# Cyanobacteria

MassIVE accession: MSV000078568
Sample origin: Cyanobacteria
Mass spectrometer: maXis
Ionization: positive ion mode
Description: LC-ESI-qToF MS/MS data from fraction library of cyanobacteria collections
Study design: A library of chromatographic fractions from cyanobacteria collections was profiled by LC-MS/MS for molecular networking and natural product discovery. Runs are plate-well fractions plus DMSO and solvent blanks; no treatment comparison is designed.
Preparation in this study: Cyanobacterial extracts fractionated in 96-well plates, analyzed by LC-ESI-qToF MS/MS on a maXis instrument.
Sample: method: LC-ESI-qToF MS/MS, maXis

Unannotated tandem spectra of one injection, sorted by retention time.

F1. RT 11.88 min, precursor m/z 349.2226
52.0480 (25), 129.9883 (24), 160.1307 (19), 166.1135 (27), 193.7676 (23), 213.0130 (25), 216.1351 (17), 229.8479 (21), 280.9987 (17), 347.1305 (100), 347.2194 (17), 347.2611 (21)

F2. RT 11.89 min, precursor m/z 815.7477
158.9614 (62), 181.9585 (26), 226.9508 (100), 227.9555 (28), 239.0527 (27), 252.8902 (25), 265.9571 (44), 270.9731 (31), 304.8316 (24), 319.2186 (26), 320.8848 (24), 338.0044 (23), 352.8947 (28), 411.1012 (26), 421.2504 (24), 430.9120 (24), 438.2380 (30), 474.9233 (24), 541.0873 (25), 613.3672 (26), 674.7938 (30), 677.4224 (28), 678.9111 (32), 679.3921 (24), 705.5010 (24), 748.8348 (24), 813.4837 (38), 815.7568 (39)

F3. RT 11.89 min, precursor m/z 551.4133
123.0454 (4), 131.0728 (4), 155.0644 (5), 157.0881 (4), 226.9525 (8), 254.2822 (10), 258.2827 (5), 265.9562 (8), 282.3088 (5), 284.2977 (7), 297.1053 (4), 298.3346 (5), 340.8568 (4), 406.6868 (5), 465.2285 (4), 478.5471 (5), 481.2624 (13), 492.5492 (5), 503.2543 (5), 507.1188 (4), 508.4948 (5), 508.5449 (100), 508.9459 (4), 509.5481 (41), 510.5498 (7), 548.4960 (5), 549.3632 (6), 549.5710 (7)

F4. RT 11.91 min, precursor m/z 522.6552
113.1301 (27), 202.8071 (26), 209.0323 (26), 209.1129 (24), 213.0246 (25), 270.3155 (69), 271.3422 (23), 310.2128 (26), 320.8604 (24), 341.3382 (26), 371.1704 (25), 376.0550 (23), 385.9528 (26), 394.4358 (27), 418.9743 (24), 449.3135 (28), 460.2241 (26), 460.6597 (32), 465.5331 (26), 490.3072 (25), 491.2903 (31), 517.1118 (29), 519.5039 (25), 519.5765 (24), 519.8033 (25), 520.2935 (23), 520.3842 (29), 520.5773 (100)

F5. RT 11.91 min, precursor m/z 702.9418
129.9916 (8), 147.1175 (31), 156.1417 (8), 158.9635 (63), 159.9846 (9), 161.0259 (8), 169.0969 (8), 226.9520 (100), 247.2070 (8), 265.9657 (12), 289.0991 (21), 304.9671 (9), 345.1611 (19), 346.1653 (14), 361.1344 (9), 362.9258 (50), 401.9379 (9), 416.8181 (8), 430.9128 (88), 431.9189 (14), 498.9064 (28), 566.8887 (25), 579.2516 (8), 601.4247 (10), 634.8765 (9), 651.4724 (9), 699.4958 (10), 701.4045 (22)

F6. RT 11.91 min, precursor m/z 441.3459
129.9855 (31), 156.0746 (32), 185.9015 (30), 209.0352 (31), 210.1127 (28), 217.1074 (32), 232.9780 (28), 245.1182 (39), 275.1199 (25), 303.1523 (31), 304.9810 (27), 315.1541 (27), 360.9892 (34), 371.1666 (31), 373.1591 (31), 375.2648 (32), 398.2272 (27), 400.2431 (26), 401.0942 (20), 438.2362 (100), 438.5072 (80), 439.2301 (53), 439.2711 (26), 439.5061 (55)

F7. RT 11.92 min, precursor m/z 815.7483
120.9857 (21), 150.1292 (31), 154.0475 (13), 156.1143 (13), 177.1136 (14), 195.0578 (18), 200.9581 (22), 226.9521 (100), 265.9534 (13), 270.9801 (27), 277.1887 (19), 294.9379 (13), 325.0655 (25), 353.2236 (23), 354.8862 (15), 362.9214 (23), 379.0678 (15), 443.8925 (16), 445.3612 (13), 456.8406 (14), 491.8904 (13), 494.5578 (15), 495.5649 (19), 515.9019 (13), 516.8855 (15), 541.3651 (15), 724.4437 (17), 785.4754 (14)

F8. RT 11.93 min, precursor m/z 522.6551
158.9666 (35), 236.1658 (29), 252.8732 (28), 254.2829 (29), 270.3122 (100), 271.0862 (31), 271.2828 (32), 271.3094 (44), 278.0404 (33), 286.3105 (32), 296.3438 (35), 304.9771 (25), 315.1883 (25), 320.8645 (34), 333.1118 (32), 376.3136 (26), 388.8478 (33), 395.2142 (29), 434.8154 (27), 442.3113 (27), 457.2732 (27), 464.8458 (32), 481.5156 (25), 501.9730 (31), 506.7640 (39), 519.5702 (29), 520.5751 (86), 520.7695 (30)

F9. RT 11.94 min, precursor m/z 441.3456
97.0987 (53), 133.0806 (40), 186.1808 (54), 226.9513 (92), 245.1148 (39), 273.0918 (43), 274.0991 (47), 275.1115 (92), 277.1187 (42), 304.9736 (75), 341.9336 (39), 350.8112 (40), 358.6671 (61), 361.3102 (38), 363.3519 (41), 369.1904 (48), 371.1699 (57), 395.3764 (60), 399.1883 (62), 399.2240 (61), 403.2901 (40), 438.2334 (95), 438.5019 (100), 439.1501 (47), 439.2377 (51), 439.4642 (75), 439.4995 (58)

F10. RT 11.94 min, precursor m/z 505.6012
56.0160 (13), 111.0459 (14), 129.9858 (24), 156.0744 (11), 189.1222 (12), 240.2674 (11), 242.2917 (17), 254.2843 (15), 256.2638 (100), 257.2697 (13), 267.1068 (11), 271.3221 (16), 284.2954 (56), 285.2952 (12), 301.0903 (11), 311.3104 (14), 326.3358 (12), 334.1295 (13), 371.8373 (12), 434.2844 (12), 437.2368 (35), 438.2473 (16), 457.2842 (12), 459.2148 (25), 502.4936 (26), 502.5290 (16), 503.2832 (25), 503.7958 (12)

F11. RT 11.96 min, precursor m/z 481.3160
90.9761 (21), 149.0230 (20), 158.9590 (15), 206.1218 (20), 207.1345 (20), 211.1983 (20), 226.1126 (21), 226.9548 (17), 254.2746 (16), 256.2726 (37), 261.0176 (20), 276.9530 (16), 284.2869 (26), 340.3531 (19), 357.3868 (15), 359.2175 (21), 429.2601 (19), 441.2334 (24), 441.3004 (100), 441.3463 (17), 442.3024 (16), 443.2990 (20), 478.2785 (24), 479.1472 (17), 479.2349 (14), 479.3302 (16), 479.3657 (22), 479.4566 (19)

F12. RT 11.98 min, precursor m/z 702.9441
158.9636 (40), 199.0916 (6), 226.9518 (100), 247.0441 (7), 292.8803 (6), 294.1111 (7), 294.9365 (13), 345.1612 (6), 358.3055 (5), 361.1741 (7), 362.9224 (27), 379.9047 (5), 401.2825 (6), 401.9446 (6), 430.9164 (73), 498.8979 (13), 550.3564 (6), 566.8839 (22), 570.4202 (6), 579.2892 (7), 595.9025 (6), 620.7369 (7), 634.7925 (6), 634.9379 (6), 657.9129 (5), 699.5818 (6), 700.4769 (6), 701.3956 (15)

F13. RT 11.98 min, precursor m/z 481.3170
158.9641 (36), 199.0944 (20), 225.1501 (21), 226.9461 (30), 228.2363 (18), 242.2847 (21), 250.0874 (20), 253.0671 (22), 254.1319 (23), 254.2937 (25), 256.2651 (17), 270.9879 (21), 276.9101 (20), 284.2954 (20), 342.2687 (25), 348.9835 (20), 411.2257 (21), 413.2638 (17), 438.1374 (17), 441.3043 (100), 442.3017 (27), 478.2201 (18), 478.2897 (17), 478.4756 (20), 478.5311 (31), 479.2684 (25), 479.3373 (18), 479.4778 (25)

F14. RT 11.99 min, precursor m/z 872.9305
158.9615 (8), 190.1417 (10), 226.9510 (100), 265.9639 (35), 269.2022 (8), 294.9354 (12), 301.8989 (8), 325.0520 (8), 362.9286 (44), 377.2137 (10), 430.9092 (28), 447.8968 (9), 456.3086 (8), 468.8921 (8), 469.9265 (12), 480.5119 (8), 494.5672 (16), 495.5954 (10), 498.9046 (15), 634.8708 (14), 702.8760 (9), 704.8765 (9), 741.8683 (9), 770.8801 (12), 785.8371 (9), 794.8612 (10), 850.2850 (8), 869.6539 (9)

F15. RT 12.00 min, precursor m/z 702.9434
122.1637 (9), 158.9644 (33), 180.0972 (9), 209.0434 (8), 209.0751 (9), 226.8582 (8), 226.9508 (90), 227.0132 (9), 227.9632 (8), 228.9536 (12), 294.8963 (9), 359.8815 (9), 362.1350 (10), 362.9259 (68), 363.9247 (9), 364.8882 (8), 388.8545 (10), 417.1871 (9), 430.9148 (100), 431.9129 (22), 498.9008 (36), 508.5438 (8), 566.8934 (49), 634.8806 (10), 639.4220 (14), 699.4187 (13), 700.4227 (11), 701.3912 (18)

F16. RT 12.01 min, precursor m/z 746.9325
107.9621 (8), 158.9614 (8), 200.9462 (13), 226.9523 (18), 243.9418 (7), 265.9649 (12), 270.9759 (7), 336.8485 (7), 362.9255 (15), 391.9056 (7), 404.9140 (9), 408.0234 (7), 475.9724 (7), 508.9298 (8), 546.3018 (8), 597.2678 (7), 681.4982 (8), 683.4293 (8), 693.3542 (26), 695.3400 (10), 709.3792 (100), 710.3785 (30), 711.3826 (20), 743.4257 (10), 744.4745 (10), 744.7285 (16), 744.8203 (9), 745.4108 (9)

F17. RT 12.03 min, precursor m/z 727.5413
119.0844 (24), 153.0559 (19), 158.9638 (37), 171.0638 (24), 193.1444 (25), 209.0434 (20), 218.1580 (22), 218.9141 (21), 226.9496 (69), 252.8784 (25), 265.9672 (22), 300.1206 (22), 302.9785 (20), 363.9399 (22), 418.9776 (25), 420.8820 (25), 430.9118 (30), 489.3197 (20), 526.8176 (24), 572.4360 (26), 657.3625 (23), 663.4418 (25), 685.4382 (95), 686.4422 (100), 686.5156 (32), 687.4365 (24), 710.6307 (21), 725.0210 (23)

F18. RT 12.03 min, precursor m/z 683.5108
119.0886 (33), 158.9640 (35), 173.0817 (37), 199.0887 (32), 215.0885 (75), 226.9533 (100), 239.0953 (33), 265.9660 (41), 271.0795 (36), 281.0481 (35), 299.0115 (32), 301.1626 (36), 319.1362 (31), 319.9722 (33), 353.0958 (31), 356.0692 (33), 359.0402 (67), 360.0175 (34), 386.8636 (43), 425.3643 (33), 430.9274 (36), 441.2626 (39), 448.9204 (37), 455.2971 (41), 541.5493 (32), 613.3294 (69), 655.4850 (44), 681.4033 (42)

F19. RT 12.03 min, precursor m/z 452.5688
134.9998 (65), 139.1469 (91), 169.1458 (87), 184.8862 (82), 242.2815 (69), 242.3062 (73), 271.3089 (64), 272.2307 (64), 283.1204 (75), 317.2087 (75), 346.7192 (80), 381.2982 (65), 387.2277 (80), 393.2132 (80), 419.2465 (100), 437.4917 (76), 450.1935 (82), 450.4481 (64), 450.7480 (73)

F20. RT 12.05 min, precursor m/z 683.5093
136.1146 (64), 147.0790 (68), 151.1320 (68), 158.9619 (63), 173.0796 (65), 179.0683 (67), 180.1378 (58), 189.0953 (72), 191.1863 (89), 200.0954 (61), 265.9779 (64), 281.0468 (64), 325.0568 (64), 355.0665 (69), 358.0727 (58), 383.1356 (87), 410.9764 (65), 419.2802 (63), 430.9281 (63), 503.2457 (64), 522.5751 (74), 530.5115 (60), 549.4429 (61), 613.3505 (90), 663.4573 (64), 665.4648 (65), 681.3776 (100), 681.4477 (97)

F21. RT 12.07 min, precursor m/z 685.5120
158.9668 (4), 161.0184 (4), 177.1136 (4), 182.1492 (4), 209.0382 (4), 226.9531 (7), 243.9389 (4), 271.0791 (7), 360.0334 (4), 362.9235 (5), 404.9310 (5), 430.9103 (6), 431.1102 (4), 441.1996 (4), 447.9059 (5), 505.8739 (4), 566.8834 (3), 588.8561 (4), 599.2601 (5), 614.2943 (3), 615.6169 (4), 636.6149 (3), 638.8814 (4), 669.4078 (3), 681.4064 (3), 683.4308 (100), 683.5457 (3), 683.6212 (4)

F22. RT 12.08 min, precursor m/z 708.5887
158.9642 (12), 165.0125 (6), 167.0099 (7), 226.9496 (16), 236.9100 (6), 270.9688 (7), 333.0652 (7), 362.9255 (10), 430.9025 (11), 439.2018 (22), 440.2085 (15), 484.4511 (7), 495.2658 (100), 496.2685 (50), 497.2785 (11), 551.3268 (45), 552.3369 (18), 553.3339 (9), 570.3205 (7), 607.3895 (21), 608.3994 (7), 609.3952 (12), 640.4054 (8), 657.8476 (8), 663.4520 (69), 664.4521 (30), 665.4637 (13), 706.1160 (12)

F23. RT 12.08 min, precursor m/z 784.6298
98.8698 (4), 107.0723 (4), 122.0963 (100), 123.0986 (15), 124.0874 (8), 125.1055 (6), 135.0024 (4), 138.1326 (4), 158.9637 (5), 200.9495 (4), 226.9522 (12), 227.9541 (4), 267.1756 (4), 339.1250 (4), 362.9212 (8), 367.2703 (4), 371.8687 (4), 379.9325 (4), 430.9036 (4), 432.9301 (5), 462.8665 (4), 474.9365 (4), 495.2622 (4), 515.9065 (4), 566.8934 (5), 669.9485 (5), 702.8608 (9), 781.5250 (4)

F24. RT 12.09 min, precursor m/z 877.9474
158.9632 (18), 200.9538 (8), 214.1561 (13), 215.1280 (9), 216.1325 (8), 216.9276 (9), 217.1036 (100), 218.1120 (17), 226.9531 (36), 265.9615 (9), 273.1746 (9), 311.9503 (9), 352.9097 (8), 362.9305 (13), 403.8865 (9), 430.9132 (14), 437.1847 (8), 472.8960 (14), 498.9012 (14), 618.2762 (10), 634.8738 (11), 673.8855 (10), 708.8723 (8), 741.8749 (12), 742.9272 (8), 873.5368 (9), 874.5684 (9), 876.4468 (8)

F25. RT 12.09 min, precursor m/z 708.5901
146.9123 (2), 173.0767 (2), 226.9541 (3), 265.9602 (5), 383.1388 (9), 430.9148 (3), 439.2028 (29), 440.2076 (9), 441.2150 (4), 495.2661 (100), 496.2682 (32), 497.2702 (9), 546.1817 (2), 551.3264 (52), 552.3337 (19), 553.3293 (5), 607.3922 (16), 608.3909 (6), 609.4013 (4), 610.4269 (3), 610.6713 (3), 663.4512 (72), 664.4537 (27), 665.4593 (6), 666.4590 (3), 675.3932 (2), 705.3733 (3), 706.1850 (2)

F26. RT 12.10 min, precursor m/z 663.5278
158.9639 (16), 216.9138 (9), 226.9508 (40), 251.0437 (9), 298.9294 (9), 327.0739 (17), 335.1710 (9), 363.1758 (18), 383.1395 (13), 384.1378 (23), 430.9070 (14), 430.9611 (14), 439.2024 (40), 440.2093 (29), 441.2157 (9), 470.9545 (10), 495.2648 (100), 496.2679 (47), 525.8478 (11), 528.8575 (9), 551.3326 (26), 566.9155 (9), 576.4958 (9), 607.3886 (22), 607.4521 (16), 660.5601 (9), 661.3674 (11), 661.4439 (9)

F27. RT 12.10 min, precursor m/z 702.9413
158.9625 (37), 160.9703 (6), 165.0168 (7), 175.1090 (6), 226.9508 (100), 247.2070 (6), 294.9356 (9), 311.2896 (6), 362.9261 (36), 363.9284 (6), 383.1518 (6), 419.1086 (6), 430.9164 (48), 432.9174 (6), 439.1992 (17), 495.2675 (38), 498.8969 (18), 551.3271 (32), 566.8907 (23), 585.3645 (8), 607.3912 (9), 639.3890 (6), 663.4601 (40), 699.0087 (7), 699.3864 (7), 699.9877 (6), 700.6871 (6), 701.4033 (23)

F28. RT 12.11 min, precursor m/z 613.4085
94.0657 (54), 108.0807 (60), 200.9521 (87), 206.9801 (57), 226.9505 (91), 227.1944 (52), 231.0985 (67), 251.9258 (54), 270.9783 (49), 282.3344 (51), 306.9023 (49), 311.9325 (67), 343.7542 (66), 345.2317 (52), 362.9313 (60), 399.1688 (59), 419.1574 (45), 430.8950 (57), 481.2541 (87), 491.2019 (55), 525.3440 (46), 527.2249 (47), 549.5355 (61), 561.8683 (55), 610.3994 (56), 610.5116 (47), 610.6050 (54), 611.3427 (100)

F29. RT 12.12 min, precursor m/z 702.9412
158.9640 (24), 185.1049 (5), 195.1359 (6), 226.9524 (100), 227.9587 (6), 228.9590 (7), 294.9426 (11), 340.1852 (6), 349.1963 (6), 362.9292 (32), 363.1633 (6), 375.1960 (7), 430.9153 (70), 431.9144 (9), 432.9286 (6), 439.2064 (13), 495.2612 (42), 498.8974 (21), 499.8931 (6), 532.3331 (7), 551.3287 (23), 566.8886 (11), 607.3990 (24), 634.8889 (6), 663.4498 (38), 685.4353 (9), 700.5999 (5), 701.3953 (24)

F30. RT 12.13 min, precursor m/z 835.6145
101.0525 (3), 122.1004 (3), 126.1465 (5), 158.1176 (3), 158.9637 (9), 170.0326 (4), 172.0523 (3), 173.0793 (100), 175.0435 (4), 175.0883 (4), 176.1432 (3), 177.1393 (4), 226.9519 (43), 294.9393 (5), 362.9263 (6), 378.4603 (3), 430.9172 (10), 471.2102 (3), 498.9011 (7), 566.8880 (13), 567.8998 (5), 634.8692 (6), 669.3055 (3), 685.4286 (5), 702.8643 (18), 771.4741 (4), 785.5044 (3), 832.4794 (4)
